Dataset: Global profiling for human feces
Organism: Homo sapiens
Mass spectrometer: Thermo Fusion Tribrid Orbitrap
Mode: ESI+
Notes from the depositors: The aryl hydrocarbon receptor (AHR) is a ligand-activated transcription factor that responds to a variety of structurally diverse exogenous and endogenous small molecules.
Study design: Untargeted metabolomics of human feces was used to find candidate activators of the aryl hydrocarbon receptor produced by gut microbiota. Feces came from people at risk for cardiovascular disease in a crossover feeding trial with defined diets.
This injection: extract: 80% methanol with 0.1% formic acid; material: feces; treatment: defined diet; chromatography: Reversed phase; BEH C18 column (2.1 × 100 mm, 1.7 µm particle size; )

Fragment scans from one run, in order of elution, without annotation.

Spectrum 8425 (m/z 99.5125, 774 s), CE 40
mass;Intensity
57.0452;100
67.4436;89
94.9077;95

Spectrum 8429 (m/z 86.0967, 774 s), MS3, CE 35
mass;Intensity
50.2071;86
52.4558;81
52.6505;78
53.5099;77
56.4708;83
57.3772;100
60.4609;75
64.5364;77
68.4929;92
71.0578;91
71.0671;81
71.9664;78
73.9322;79
75.2632;78
75.8667;75
78.3618;76
80.1019;83
80.7126;77
82.8699;68
86.0970;77

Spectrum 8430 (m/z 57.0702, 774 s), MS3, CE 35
mass;Intensity
51.2853;69
51.6163;95
51.7877;100
51.9236;79
51.9641;75
52.3561;73
53.9862;92
54.2807;94

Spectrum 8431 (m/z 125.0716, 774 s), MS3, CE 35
mass;Intensity
55.2507;93
60.1141;82
63.4546;88
65.2615;80
65.8836;78
72.2299;85
73.5051;93
79.1921;92
79.4995;86
80.6167;82
86.1213;80
98.2944;100
100.8146;83
103.2196;86
106.9438;81
107.3188;91
111.8249;100
113.3061;87
116.0757;77

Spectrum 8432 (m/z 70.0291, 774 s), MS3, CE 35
mass;Intensity
57.2746;67
60.8700;73
65.0560;63
70.0293;100

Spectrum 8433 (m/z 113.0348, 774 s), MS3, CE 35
mass;Intensity
55.3547;71
58.2613;75
58.4933;69
72.2856;77
74.3453;72
76.7895;81
80.5121;68
82.7745;78
82.8150;84
83.3167;69
89.8247;73
96.3449;74
96.7788;68
98.1734;78
102.0018;100
102.1942;78
105.9031;74
107.1911;71

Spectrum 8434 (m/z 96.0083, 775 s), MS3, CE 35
mass;Intensity
52.4834;100
57.4294;91

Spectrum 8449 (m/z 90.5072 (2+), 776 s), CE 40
mass;Intensity
57.9351;100
66.3398;11
72.0811;59
74.9379;20
75.5366;10
97.0099;19
115.9642;62
116.9721;36
133.9750;28
140.9285;11
161.1051;13
178.2862;14

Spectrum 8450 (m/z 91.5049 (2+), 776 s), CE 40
mass;Intensity
59.9305;100
64.5308;28
67.1136;31
67.4812;34
71.2813;26
117.9593;43
135.9693;33
178.2764;63

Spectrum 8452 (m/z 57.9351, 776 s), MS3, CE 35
mass;Intensity
57.9356;100

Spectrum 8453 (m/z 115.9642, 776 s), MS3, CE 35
mass;Intensity
51.7615;84
51.9276;74
52.0232;71
55.3032;77
55.7781;84
55.8687;74
57.1465;82
59.4100;72
60.6596;100
62.0907;73
63.5841;76
65.2683;72
73.5002;72
74.9386;83
76.8530;72
79.3752;83
84.6154;75
86.4343;72
96.9984;64
97.6754;78
98.2279;84
105.9094;84
107.0341;73
107.9874;80

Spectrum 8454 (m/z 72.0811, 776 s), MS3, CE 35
mass;Intensity
51.8605;88
54.7433;85
54.8407;99
55.7444;90
56.9687;98
57.9019;96
58.8964;97
59.2942;94
60.8806;97
62.2422;100
69.7370;86
69.7459;84
70.4232;99

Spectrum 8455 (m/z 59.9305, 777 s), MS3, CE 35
mass;Intensity
50.6769;97
51.9798;85
52.2755;96
52.3856;84
53.1851;85
53.3177;85
54.0525;77
55.8753;100
56.2687;82
57.8804;78

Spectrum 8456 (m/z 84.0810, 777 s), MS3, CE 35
mass;Intensity
55.0547;7
55.8961;3
56.0498;49
67.0383;3
67.0545;4
78.1863;4
82.0652;7
84.0810;100

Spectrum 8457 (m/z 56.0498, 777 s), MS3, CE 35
mass;Intensity
51.4983;93
51.6670;85
53.8883;96
54.0400;88
54.5255;100

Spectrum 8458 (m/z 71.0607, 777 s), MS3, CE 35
mass;Intensity
54.9039;37
57.7435;43
71.0605;100

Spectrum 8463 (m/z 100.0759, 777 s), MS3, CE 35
mass;Intensity
56.0497;45
91.0638;25
96.7258;26
100.0760;100

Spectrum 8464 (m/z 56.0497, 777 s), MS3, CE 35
mass;Intensity
56.0498;100

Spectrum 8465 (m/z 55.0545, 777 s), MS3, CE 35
mass;Intensity
50.9754;100
53.3470;87

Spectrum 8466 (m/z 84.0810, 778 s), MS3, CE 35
mass;Intensity
55.0547;8
56.0498;50
65.1531;3
66.0835;4
77.3470;4
82.0647;6
84.0809;100

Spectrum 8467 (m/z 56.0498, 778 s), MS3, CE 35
mass;Intensity
55.6931;100

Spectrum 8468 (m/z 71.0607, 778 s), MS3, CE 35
mass;Intensity
71.0609;100

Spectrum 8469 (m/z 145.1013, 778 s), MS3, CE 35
mass;Intensity
91.0540;24
102.0953;16
105.0699;95
108.8698;14
117.0704;33
129.0706;25
130.0780;67
145.1010;100

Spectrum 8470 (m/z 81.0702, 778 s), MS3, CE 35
mass;Intensity
63.6005;93
65.0391;100
67.5620;96

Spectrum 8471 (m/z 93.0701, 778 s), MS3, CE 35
mass;Intensity
59.0025;93
61.3179;99
77.0384;100
82.2074;91

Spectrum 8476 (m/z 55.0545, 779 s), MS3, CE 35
mass;Intensity
53.7970;99
53.8704;100
54.3428;87

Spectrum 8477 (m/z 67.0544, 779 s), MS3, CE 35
mass;Intensity
50.6246;100
50.9693;86
51.5006;96
51.8330;85
52.3767;92
52.9665;75
53.2053;79
54.0338;72
54.8830;79
56.3025;89
56.8248;74
56.8711;87
60.3982;84
61.8318;96
62.1595;74
63.8010;79

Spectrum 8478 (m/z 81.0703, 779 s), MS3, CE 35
mass;Intensity
52.2255;100

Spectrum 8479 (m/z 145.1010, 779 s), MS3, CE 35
mass;Intensity
54.2256;39
68.8463;45
145.1010;100

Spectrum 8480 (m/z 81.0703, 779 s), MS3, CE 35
mass;Intensity
51.6415;77
51.8543;82
54.2364;82
56.0410;67
56.0894;94
56.5496;79
59.6615;74
59.7339;99
59.9182;72
61.9382;78
62.7145;72
64.6117;94
65.5517;100
70.7831;88
71.4599;80
72.7177;82
73.7037;86
74.2145;84
74.6957;84
76.9266;82
79.0304;73

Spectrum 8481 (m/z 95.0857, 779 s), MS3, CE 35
mass;Intensity
50.1341;83
50.7046;78
51.4413;88
55.9056;85
57.8097;75
58.9761;100
60.7209;75
62.8158;74
63.2146;81
63.3041;92
67.2613;83
69.9066;93
69.9573;86
73.5441;96
73.8980;84
76.1362;91
76.6304;88
77.5680;88
81.5263;96

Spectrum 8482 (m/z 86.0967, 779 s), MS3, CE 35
mass;Intensity
50.4657;84
54.7881;80
55.5898;100
55.5980;84
55.7346;98
56.1711;81
58.1801;100
59.8230;79
60.8357;89
65.9686;93
71.7043;82
74.1842;79
74.3892;94
75.5008;79
77.1035;74
77.2707;86
82.1714;88
83.5428;84

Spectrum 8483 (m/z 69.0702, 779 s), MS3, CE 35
mass;Intensity
50.3259;88
52.6708;80
54.2914;74
54.6799;80
57.7426;85
59.5497;78
61.1313;84
63.2312;100
66.5246;77

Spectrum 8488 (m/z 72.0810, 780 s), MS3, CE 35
mass;Intensity
55.0546;34
55.2672;16
57.0578;40
65.3391;20
72.0808;100

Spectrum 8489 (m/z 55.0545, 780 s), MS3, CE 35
mass;Intensity
51.2617;92
52.5001;100
52.7490;88

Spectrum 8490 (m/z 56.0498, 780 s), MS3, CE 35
mass;Intensity
54.5043;100

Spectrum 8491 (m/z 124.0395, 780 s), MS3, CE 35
mass;Intensity
72.0280;7
78.0341;24
80.0498;43
96.0459;11
124.0393;100

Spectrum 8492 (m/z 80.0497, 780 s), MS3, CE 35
mass;Intensity
50.3908;4
53.0390;13
61.4377;3
61.7856;3
80.0497;100

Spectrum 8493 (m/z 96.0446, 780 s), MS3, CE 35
mass;Intensity
68.0501;13
78.0340;18
96.0446;100

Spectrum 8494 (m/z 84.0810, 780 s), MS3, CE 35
mass;Intensity
54.3782;91
65.8714;100
74.0542;81
84.0797;93

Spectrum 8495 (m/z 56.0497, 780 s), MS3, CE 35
mass;Intensity
50.2577;82
52.4314;100
53.2854;82

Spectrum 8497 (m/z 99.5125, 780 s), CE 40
mass;Intensity
50.5925;86
57.6636;96
81.2212;100
91.7007;88

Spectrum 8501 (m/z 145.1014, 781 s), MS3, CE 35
mass;Intensity
105.0709;96
130.0785;92
145.1021;100

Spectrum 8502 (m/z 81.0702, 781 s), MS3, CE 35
mass;Intensity
50.3658;100
54.3889;96
55.5875;90
56.8239;86
58.8049;86
60.4790;77
62.5163;96
62.8864;77
65.6076;93
66.7703;92
67.4786;75
67.5702;81
69.1329;82
71.6801;85
75.8106;99
76.6634;89
77.6577;88

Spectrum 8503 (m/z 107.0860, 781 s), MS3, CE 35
mass;Intensity
83.6148;68
91.4059;100

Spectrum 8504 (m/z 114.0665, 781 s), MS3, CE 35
mass;Intensity
50.0244;55
50.0778;66
51.4899;70
52.6542;75
54.2411;59
62.9329;81
63.5059;59
65.0409;68
65.7872;68
77.6635;74
79.5878;70
80.3540;63
84.7174;59
95.5550;100
95.5683;70
99.9221;54
104.8019;62
104.8512;74
104.8721;69
110.4881;72

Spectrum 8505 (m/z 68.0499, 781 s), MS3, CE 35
mass;Intensity
50.3032;94
52.5301;79
55.2717;72
56.8223;78
59.8473;99
60.8541;83
61.3517;84
63.4254;77
63.5491;82
64.6568;100
64.7215;90
65.8323;82

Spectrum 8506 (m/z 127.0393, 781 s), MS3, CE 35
mass;Intensity
51.2696;25
51.8099;24
89.6787;25
96.7811;27
108.2916;28
108.7870;29
127.0391;100

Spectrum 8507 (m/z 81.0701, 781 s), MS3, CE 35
mass;Intensity
50.0459;80
51.6238;83
58.4926;88
61.3032;76
61.9916;100
62.2361;79
63.2243;76
65.1361;72
65.4543;82
67.3945;91
67.8271;87
70.5859;79
72.3620;76
72.9298;74
73.1584;82
77.5647;75

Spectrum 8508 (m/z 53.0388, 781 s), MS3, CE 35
mass;Intensity
50.4910;99
50.6617;100

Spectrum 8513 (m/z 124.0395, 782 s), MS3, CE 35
mass;Intensity
78.0341;21
80.0502;52
96.0446;10
117.3408;11
124.0392;100
